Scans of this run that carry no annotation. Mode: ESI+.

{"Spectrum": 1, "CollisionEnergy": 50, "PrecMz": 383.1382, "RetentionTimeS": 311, "mz": [94.4162, 230.5757, 265.9474, 112.3993, 64.7489, 73.3643, 301.3026, 228.7729, 69.8689], "relInt": [100.0, 95.9, 92.3, 90.7, 89.9, 87.0, 86.1, 84.5, 79.3]}

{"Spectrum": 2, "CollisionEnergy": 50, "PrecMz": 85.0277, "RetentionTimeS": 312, "mz": [85.0283, 57.0337, 44.8626, 60.7787], "relInt": [100.0, 7.4, 7.2, 6.6]}

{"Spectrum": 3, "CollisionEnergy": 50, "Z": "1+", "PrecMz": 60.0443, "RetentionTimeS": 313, "mz": [60.0444, 43.0178, 42.0338], "relInt": [100.0, 35.7, 1.4]}

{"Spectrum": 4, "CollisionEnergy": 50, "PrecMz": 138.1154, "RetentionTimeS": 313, "mz": [91.1068, 92.1103, 47.0531], "relInt": [100.0, 55.0, 14.7]}

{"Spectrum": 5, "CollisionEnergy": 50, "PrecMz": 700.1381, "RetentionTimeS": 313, "mz": [228.4135, 163.9553, 114.3273, 254.6857, 182.5141, 74.4745, 330.5646], "relInt": [100.0, 87.2, 78.3, 77.8, 72.2, 70.6, 68.8]}

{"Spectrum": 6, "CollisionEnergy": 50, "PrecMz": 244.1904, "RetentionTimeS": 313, "mz": [91.7684, 71.6178, 80.4610, 62.7015, 56.1891], "relInt": [100.0, 98.2, 94.3, 89.1, 88.9]}

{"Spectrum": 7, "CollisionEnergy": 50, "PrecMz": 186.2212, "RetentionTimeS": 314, "mz": [186.2234, 100.9676, 128.0094, 71.0861], "relInt": [100.0, 88.4, 71.6, 71.0]}

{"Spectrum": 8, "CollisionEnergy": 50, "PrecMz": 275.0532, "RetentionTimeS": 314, "mz": [134.9075, 70.2981, 136.2235, 82.7056], "relInt": [100.0, 99.8, 91.7, 83.1]}

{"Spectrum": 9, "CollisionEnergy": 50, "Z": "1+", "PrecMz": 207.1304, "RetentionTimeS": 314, "mz": [86.0322, 87.0329, 85.0282, 64.0462, 175.1968, 131.9271, 63.0156, 147.0539], "relInt": [100.0, 93.4, 75.8, 61.3, 60.8, 59.7, 56.1, 55.4]}

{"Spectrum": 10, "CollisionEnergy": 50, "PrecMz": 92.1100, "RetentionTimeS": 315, "mz": [47.0531, 92.1103, 46.0643, 44.0486], "relInt": [100.0, 55.7, 47.4, 33.2]}

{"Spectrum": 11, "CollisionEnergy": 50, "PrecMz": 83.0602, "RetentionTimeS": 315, "mz": [42.0338, 83.0603], "relInt": [100.0, 28.5]}

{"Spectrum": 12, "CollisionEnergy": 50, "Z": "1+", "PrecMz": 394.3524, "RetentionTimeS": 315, "mz": [394.3470, 89.0601, 134.0958, 162.1621, 226.8776, 224.1219], "relInt": [100.0, 89.1, 61.0, 58.5, 56.6, 53.8]}

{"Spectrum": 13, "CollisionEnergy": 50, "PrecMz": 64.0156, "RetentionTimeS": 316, "mz": [42.6817, 57.0611, 53.9585, 61.8991, 51.6102, 54.7503, 48.3282, 40.6708, 54.3942, 57.0008, 40.3283, 45.2221, 55.5885, 56.3641, 51.9710, 58.3848, 48.9300, 40.7299], "relInt": [100.0, 98.6, 98.3, 96.8, 94.9, 94.5, 94.2, 92.7, 89.0, 88.2, 87.5, 87.5, 86.5, 85.3, 85.2, 85.1, 85.0, 84.3]}

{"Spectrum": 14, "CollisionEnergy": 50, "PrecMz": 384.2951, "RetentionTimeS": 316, "mz": [59.0495, 120.5054, 89.5899], "relInt": [100.0, 55.1, 47.8]}

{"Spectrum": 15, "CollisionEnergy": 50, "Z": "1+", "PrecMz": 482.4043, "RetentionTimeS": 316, "mz": [89.0600, 87.9907, 82.5852, 76.0867, 286.4472, 70.4384, 104.2906, 190.6931, 56.2211, 68.3804, 58.6352], "relInt": [100.0, 54.7, 53.5, 51.8, 47.4, 46.4, 46.3, 45.7, 45.5, 44.1, 43.1]}

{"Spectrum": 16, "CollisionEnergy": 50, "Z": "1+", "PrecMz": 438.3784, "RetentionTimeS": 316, "mz": [89.0597, 169.4746, 281.3001, 80.3681, 298.3127], "relInt": [100.0, 50.6, 44.9, 43.0, 38.5]}

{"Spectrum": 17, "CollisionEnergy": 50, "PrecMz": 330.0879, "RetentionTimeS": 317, "mz": [258.0619, 318.1497, 55.6571, 51.9112, 131.3123, 59.4401], "relInt": [100.0, 91.2, 90.4, 90.3, 87.4, 87.3]}

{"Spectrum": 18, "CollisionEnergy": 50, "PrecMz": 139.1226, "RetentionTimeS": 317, "mz": [92.1101, 139.1227, 47.0532, 74.0867, 46.0644, 121.0399], "relInt": [100.0, 13.3, 13.2, 4.8, 3.1, 2.2]}

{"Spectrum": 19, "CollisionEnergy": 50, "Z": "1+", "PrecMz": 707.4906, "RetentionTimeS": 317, "mz": [486.2640, 206.6601, 591.2383, 88.9671], "relInt": [100.0, 96.7, 87.1, 78.7]}

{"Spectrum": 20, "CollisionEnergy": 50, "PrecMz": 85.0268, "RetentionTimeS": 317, "mz": [85.0283, 45.1878, 61.0077], "relInt": [100.0, 6.6, 6.5]}

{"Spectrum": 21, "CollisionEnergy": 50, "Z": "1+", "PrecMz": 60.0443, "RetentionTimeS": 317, "mz": [60.0444, 43.0178, 42.0337], "relInt": [100.0, 37.5, 1.5]}

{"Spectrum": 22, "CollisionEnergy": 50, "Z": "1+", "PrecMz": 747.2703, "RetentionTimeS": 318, "mz": [616.1766, 498.1484, 557.1651, 497.1527, 654.9144, 299.7137, 90.0318], "relInt": [100.0, 73.9, 68.5, 40.5, 36.0, 35.1, 35.1]}

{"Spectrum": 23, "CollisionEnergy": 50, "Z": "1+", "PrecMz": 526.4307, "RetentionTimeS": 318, "mz": [89.0599, 132.3530, 63.4269, 503.7444], "relInt": [100.0, 66.3, 66.0, 64.3]}

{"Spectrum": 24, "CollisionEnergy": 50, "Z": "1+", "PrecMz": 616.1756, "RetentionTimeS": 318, "mz": [616.1764, 498.1505, 557.1629, 497.1421, 483.1279, 482.1204, 468.1062, 496.1336, 467.0956, 469.1113, 481.1113, 557.2761, 498.0130, 497.2348, 484.1348, 498.2220], "relInt": [100.0, 67.3, 65.2, 40.5, 12.9, 7.2, 5.5, 3.8, 2.3, 1.9, 1.9, 1.9, 1.7, 1.5, 1.4, 1.4]}

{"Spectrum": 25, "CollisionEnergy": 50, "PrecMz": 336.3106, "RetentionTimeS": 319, "mz": [116.0765, 85.5698, 117.2337, 138.0398, 108.5892, 237.3253, 58.2939, 125.0963], "relInt": [100.0, 99.4, 99.0, 96.8, 94.2, 88.2, 87.9, 83.3]}

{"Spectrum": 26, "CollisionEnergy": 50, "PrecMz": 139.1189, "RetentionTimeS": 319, "mz": [92.1102, 74.0867, 139.1227, 47.0531, 121.0394, 44.0488], "relInt": [100.0, 11.6, 11.4, 10.3, 2.4, 2.2]}

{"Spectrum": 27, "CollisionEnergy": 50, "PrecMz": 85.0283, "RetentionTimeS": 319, "mz": [85.0283, 57.0338], "relInt": [100.0, 8.6]}

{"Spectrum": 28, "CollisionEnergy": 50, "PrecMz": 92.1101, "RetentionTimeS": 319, "mz": [92.1104, 47.0532, 74.0868, 41.9474, 74.9548, 55.0025], "relInt": [100.0, 86.2, 67.5, 26.5, 24.5, 24.3]}

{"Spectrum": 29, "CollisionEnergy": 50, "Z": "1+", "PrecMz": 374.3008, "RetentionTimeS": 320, "mz": [283.0142, 78.6456, 64.3626], "relInt": [100.0, 97.3, 90.5]}

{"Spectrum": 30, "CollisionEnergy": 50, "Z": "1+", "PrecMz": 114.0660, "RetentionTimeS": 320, "mz": [114.0664, 44.0494], "relInt": [100.0, 91.5]}

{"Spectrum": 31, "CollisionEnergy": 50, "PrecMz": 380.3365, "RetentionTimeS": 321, "mz": [236.0565, 110.5991, 201.3353, 60.1140, 172.8388, 168.9376, 115.5168, 121.2117, 66.8391], "relInt": [100.0, 98.8, 98.0, 94.2, 93.3, 92.9, 92.8, 92.7, 86.6]}

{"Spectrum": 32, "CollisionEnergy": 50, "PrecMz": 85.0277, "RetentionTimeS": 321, "mz": [85.0283, 82.1999, 49.8303], "relInt": [100.0, 13.4, 11.6]}

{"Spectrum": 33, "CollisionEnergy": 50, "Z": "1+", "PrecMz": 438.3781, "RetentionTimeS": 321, "mz": [89.0596, 94.7134, 359.4976, 96.2911, 94.8844, 54.5298], "relInt": [100.0, 77.5, 71.9, 71.1, 64.6, 62.2]}

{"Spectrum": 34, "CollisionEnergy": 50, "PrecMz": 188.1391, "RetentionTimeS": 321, "mz": [51.9089, 118.0523], "relInt": [100.0, 98.5]}

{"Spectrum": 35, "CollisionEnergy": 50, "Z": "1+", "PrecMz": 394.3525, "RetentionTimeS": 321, "mz": [264.7829, 141.1642, 325.0151, 76.8907], "relInt": [100.0, 92.2, 86.0, 83.1]}

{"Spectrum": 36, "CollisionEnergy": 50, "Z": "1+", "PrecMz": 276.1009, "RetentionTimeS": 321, "mz": [200.0852, 141.0116, 112.6002, 127.9796, 58.5331], "relInt": [100.0, 49.3, 31.6, 28.6, 27.7]}

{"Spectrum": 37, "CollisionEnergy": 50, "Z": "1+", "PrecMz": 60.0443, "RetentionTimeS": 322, "mz": [60.0443, 43.0178, 42.0338], "relInt": [100.0, 37.1, 2.1]}

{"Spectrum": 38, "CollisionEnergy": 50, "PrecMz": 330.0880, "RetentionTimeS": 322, "mz": [50.3994, 124.4607, 86.3753, 57.2403, 56.8801, 61.9958], "relInt": [100.0, 98.6, 97.6, 93.5, 86.9, 86.9]}

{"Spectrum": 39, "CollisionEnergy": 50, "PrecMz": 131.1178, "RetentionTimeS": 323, "mz": [86.0963, 131.1178, 44.0495, 69.0700, 84.0812], "relInt": [100.0, 40.0, 13.0, 9.9, 6.6]}

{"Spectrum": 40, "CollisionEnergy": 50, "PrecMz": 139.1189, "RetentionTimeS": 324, "mz": [92.1101, 74.0866, 47.0531, 139.1219, 44.0485], "relInt": [100.0, 14.4, 10.3, 7.1, 2.0]}

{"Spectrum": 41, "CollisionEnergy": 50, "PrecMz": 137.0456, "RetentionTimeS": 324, "mz": [137.0458, 99.9776], "relInt": [100.0, 8.5]}

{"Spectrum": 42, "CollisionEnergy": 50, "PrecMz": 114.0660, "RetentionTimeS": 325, "mz": [114.0664, 44.0494], "relInt": [100.0, 93.9]}

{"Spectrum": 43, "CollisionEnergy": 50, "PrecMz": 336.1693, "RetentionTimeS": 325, "mz": [97.6321, 164.6903, 68.3924, 118.0405, 199.6236, 184.8595, 216.1961, 157.6026], "relInt": [100.0, 85.9, 83.6, 79.5, 73.5, 73.4, 72.1, 71.9]}

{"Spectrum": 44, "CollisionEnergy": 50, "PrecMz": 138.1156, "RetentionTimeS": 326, "mz": [91.1069, 92.1104, 91.1131], "relInt": [100.0, 44.6, 17.4]}

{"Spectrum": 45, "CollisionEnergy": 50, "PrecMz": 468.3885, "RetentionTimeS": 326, "mz": [89.0600, 68.6106, 69.5976, 52.7352, 425.9965, 63.1184, 89.6175], "relInt": [100.0, 72.6, 65.9, 63.2, 59.2, 56.5, 55.5]}

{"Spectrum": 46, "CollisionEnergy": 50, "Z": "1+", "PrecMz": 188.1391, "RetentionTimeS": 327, "mz": [85.7058, 68.6614], "relInt": [100.0, 99.4]}

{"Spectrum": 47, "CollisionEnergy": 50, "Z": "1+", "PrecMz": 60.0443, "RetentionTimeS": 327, "mz": [60.0443, 43.0178, 42.0337], "relInt": [100.0, 35.0, 1.3]}

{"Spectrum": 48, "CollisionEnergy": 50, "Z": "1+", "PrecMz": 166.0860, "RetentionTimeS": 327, "mz": [120.0806, 166.0837, 69.0732, 67.9016, 62.9935], "relInt": [100.0, 70.8, 8.9, 8.7, 8.1]}

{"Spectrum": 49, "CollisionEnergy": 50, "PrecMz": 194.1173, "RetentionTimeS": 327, "mz": [135.0441, 194.1178, 58.0652, 72.0303], "relInt": [100.0, 65.8, 37.3, 22.5]}

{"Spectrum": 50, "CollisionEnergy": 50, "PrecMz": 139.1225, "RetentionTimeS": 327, "mz": [92.1102, 74.0866, 47.0531, 139.1216, 44.0485], "relInt": [100.0, 16.3, 9.3, 5.9, 2.3]}

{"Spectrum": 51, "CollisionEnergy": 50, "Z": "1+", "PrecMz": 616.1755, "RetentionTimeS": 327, "mz": [616.1762, 498.1500, 557.1630, 497.1422, 483.1262, 482.1208, 468.1022, 496.1318, 467.0962, 469.1171, 481.1077, 557.2753, 557.0506, 471.1280], "relInt": [100.0, 78.5, 72.3, 50.7, 16.9, 6.7, 6.4, 3.6, 2.3, 2.1, 2.1, 1.9, 1.8, 1.7]}

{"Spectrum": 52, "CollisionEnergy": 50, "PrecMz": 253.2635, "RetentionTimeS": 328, "mz": [253.2645, 95.3904, 52.2123], "relInt": [100.0, 23.8, 20.8]}

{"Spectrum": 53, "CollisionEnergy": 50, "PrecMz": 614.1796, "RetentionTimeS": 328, "mz": [614.1821, 496.1525, 555.1712, 495.1457], "relInt": [100.0, 90.9, 87.1, 44.3]}

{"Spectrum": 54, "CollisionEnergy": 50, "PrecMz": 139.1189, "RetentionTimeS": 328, "mz": [92.1102, 74.0866, 47.0532, 139.1206, 44.0487], "relInt": [100.0, 16.0, 8.0, 6.0, 2.0]}

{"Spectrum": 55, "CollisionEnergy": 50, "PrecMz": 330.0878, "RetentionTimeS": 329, "mz": [69.7723, 90.9787, 194.0553, 154.5159], "relInt": [100.0, 94.6, 76.8, 76.3]}

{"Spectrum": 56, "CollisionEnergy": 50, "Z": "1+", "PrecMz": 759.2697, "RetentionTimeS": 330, "mz": [616.1752, 557.1640, 498.1500, 497.1429, 483.1244, 324.2543, 328.3465, 155.9131, 336.3323, 322.1172], "relInt": [100.0, 60.8, 43.0, 22.9, 10.2, 6.0, 5.9, 5.2, 5.1, 5.0]}

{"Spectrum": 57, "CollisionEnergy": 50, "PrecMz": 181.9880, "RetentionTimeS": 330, "mz": [46.9070, 66.3089], "relInt": [100.0, 91.0]}

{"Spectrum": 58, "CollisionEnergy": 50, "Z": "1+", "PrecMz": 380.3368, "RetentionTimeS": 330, "mz": [277.4230, 140.5786, 98.1060, 140.1833, 70.7297], "relInt": [100.0, 86.5, 85.2, 82.7, 81.5]}

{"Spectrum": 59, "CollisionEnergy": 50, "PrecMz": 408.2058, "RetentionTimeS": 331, "mz": [122.0714, 56.3947, 130.0904, 233.8410], "relInt": [100.0, 48.3, 48.1, 47.4]}

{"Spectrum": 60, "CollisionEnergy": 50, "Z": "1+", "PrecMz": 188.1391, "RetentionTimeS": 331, "mz": [137.9489, 166.2072, 42.9050, 69.0682], "relInt": [100.0, 86.4, 86.2, 85.6]}

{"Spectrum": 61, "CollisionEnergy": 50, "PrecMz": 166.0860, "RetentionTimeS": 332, "mz": [120.0807, 166.0840, 93.6003, 140.1259, 55.5038, 58.1404, 58.7080, 88.4724, 66.4010], "relInt": [100.0, 83.3, 8.5, 8.0, 7.9, 7.8, 7.5, 7.4, 7.1]}

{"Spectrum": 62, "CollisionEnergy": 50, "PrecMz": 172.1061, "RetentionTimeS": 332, "mz": [58.0650, 126.1008, 67.0542, 109.1012], "relInt": [100.0, 89.6, 49.0, 44.3]}

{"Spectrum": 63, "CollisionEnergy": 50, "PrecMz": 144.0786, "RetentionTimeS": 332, "mz": [58.0651, 84.0807, 102.0548], "relInt": [100.0, 79.4, 12.6]}

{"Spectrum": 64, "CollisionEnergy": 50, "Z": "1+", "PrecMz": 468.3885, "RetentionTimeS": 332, "mz": [89.0596, 119.2805, 301.4421, 93.6440, 100.9164, 118.5236, 92.8163], "relInt": [100.0, 58.8, 48.3, 45.3, 44.1, 43.6, 42.9]}

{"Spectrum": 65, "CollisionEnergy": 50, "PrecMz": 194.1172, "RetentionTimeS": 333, "mz": [135.0442, 194.1178, 58.0652, 125.8301, 59.9589], "relInt": [100.0, 49.3, 37.9, 25.3, 24.8]}

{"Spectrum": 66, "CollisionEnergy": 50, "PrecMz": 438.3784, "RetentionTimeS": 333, "mz": [89.0600, 59.3497, 102.3414, 109.8257, 163.8554, 123.7996, 75.1578], "relInt": [100.0, 71.0, 69.9, 65.9, 62.0, 61.0, 58.4]}

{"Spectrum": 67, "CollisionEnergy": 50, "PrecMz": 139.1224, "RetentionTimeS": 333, "mz": [92.1102, 74.0866, 47.0532, 139.1210, 44.0485], "relInt": [100.0, 15.9, 9.6, 4.1, 2.3]}

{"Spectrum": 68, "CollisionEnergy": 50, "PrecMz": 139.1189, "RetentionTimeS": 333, "mz": [92.1102, 74.0866, 47.0531, 139.1199, 44.0486], "relInt": [100.0, 13.0, 7.7, 5.2, 2.3]}

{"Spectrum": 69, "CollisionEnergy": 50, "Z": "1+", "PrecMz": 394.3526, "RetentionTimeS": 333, "mz": [75.4159, 169.9632, 126.2271], "relInt": [100.0, 96.8, 91.0]}

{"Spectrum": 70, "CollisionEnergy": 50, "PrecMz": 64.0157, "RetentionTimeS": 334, "mz": [50.1103], "relInt": [100.0]}

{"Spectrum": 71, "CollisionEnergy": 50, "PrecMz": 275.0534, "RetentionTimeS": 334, "mz": [60.9111, 250.0597, 121.5189, 96.3888, 83.5112, 60.3024, 129.9505], "relInt": [100.0, 98.7, 94.2, 83.9, 82.7, 78.7, 75.7]}

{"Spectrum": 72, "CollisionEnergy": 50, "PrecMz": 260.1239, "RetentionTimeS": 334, "mz": [60.0808, 228.0983, 260.1257, 63.0479], "relInt": [100.0, 87.3, 60.2, 39.2]}

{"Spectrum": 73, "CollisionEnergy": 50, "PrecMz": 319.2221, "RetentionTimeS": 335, "mz": [159.1049, 237.7332, 74.0167, 202.8305], "relInt": [100.0, 96.3, 95.6, 91.9]}

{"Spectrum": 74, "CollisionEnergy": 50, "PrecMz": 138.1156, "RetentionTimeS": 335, "mz": [91.1069, 92.1101, 91.1134, 73.0835, 74.0868, 94.9587], "relInt": [100.0, 54.2, 25.1, 23.2, 10.4, 8.7]}

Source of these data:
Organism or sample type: Homo sapiens (uninfected)
Instrument: Thermo Orbitrap Exploris 240
Treatment: vehicle (DMSO)
Time: 8 h
Health: uninfected
Material: red blood cells
Sample: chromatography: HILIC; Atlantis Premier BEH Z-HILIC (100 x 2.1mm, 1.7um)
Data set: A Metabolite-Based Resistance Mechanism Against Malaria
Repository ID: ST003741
